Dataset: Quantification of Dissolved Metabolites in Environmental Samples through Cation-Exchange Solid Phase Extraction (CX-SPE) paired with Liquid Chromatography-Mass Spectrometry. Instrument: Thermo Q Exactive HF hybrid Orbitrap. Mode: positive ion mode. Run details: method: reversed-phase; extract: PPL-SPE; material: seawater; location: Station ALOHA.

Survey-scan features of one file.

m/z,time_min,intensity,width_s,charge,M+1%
297.181,1.59,9.0e4,2,-,-
197.117,1.59,6.0e4,4,-,-
228.232,1.59,5.9e4,3,-,-
190.064,1.59,1.1e5,3,-,-
431.260,1.59,8.2e4,4,-,-
141.047,1.59,7.2e4,47,-,-
236.128,1.59,6.9e4,3,-,-
144.138,1.59,5.9e4,6,-,-
411.270,1.60,1.6e5,3,-,-
216.123,1.60,1.1e5,4,-,-
235.974,1.60,1.1e5,2,-,-
233.976,1.60,1.0e5,3,-,-
304.139,1.60,1.0e5,46,-,-
206.118,1.60,9.1e4,10,-,-
355.102,1.60,7.9e4,38,-,-
158.118,1.60,7.9e4,7,-,-
239.139,1.60,7.5e4,12,-,-
384.165,1.60,7.5e4,9,-,-
412.124,1.60,6.6e4,27,-,-
399.129,1.60,6.4e4,12,-,-
248.051,1.60,6.0e4,6,-,-
173.071,1.60,1.6e5,3,-,-
205.975,1.60,1.2e5,3,-,-
203.977,1.60,1.1e5,3,-,-
138.091,1.61,1.1e5,7,-,-
356.134,1.61,1.0e5,50,-,-
232.154,1.61,8.8e4,11,-,-
233.121,1.61,8.5e4,2,-,-
274.128,1.61,7.2e4,34,-,-
187.097,1.61,6.6e4,15,-,-
241.107,1.61,6.5e4,5,-,-
428.155,1.61,7.4e4,53,-,-
168.065,1.61,6.0e4,3,-,-
216.096,1.62,4.0e5,10,-,-
297.145,1.62,1.5e5,13,-,-
213.078,1.62,7.7e4,38,-,-
343.102,1.62,7.5e4,37,-,-
263.139,1.62,6.5e4,4,-,-
414.233,1.62,1.4e5,5,-,-
167.118,1.62,1.2e5,3,-,-
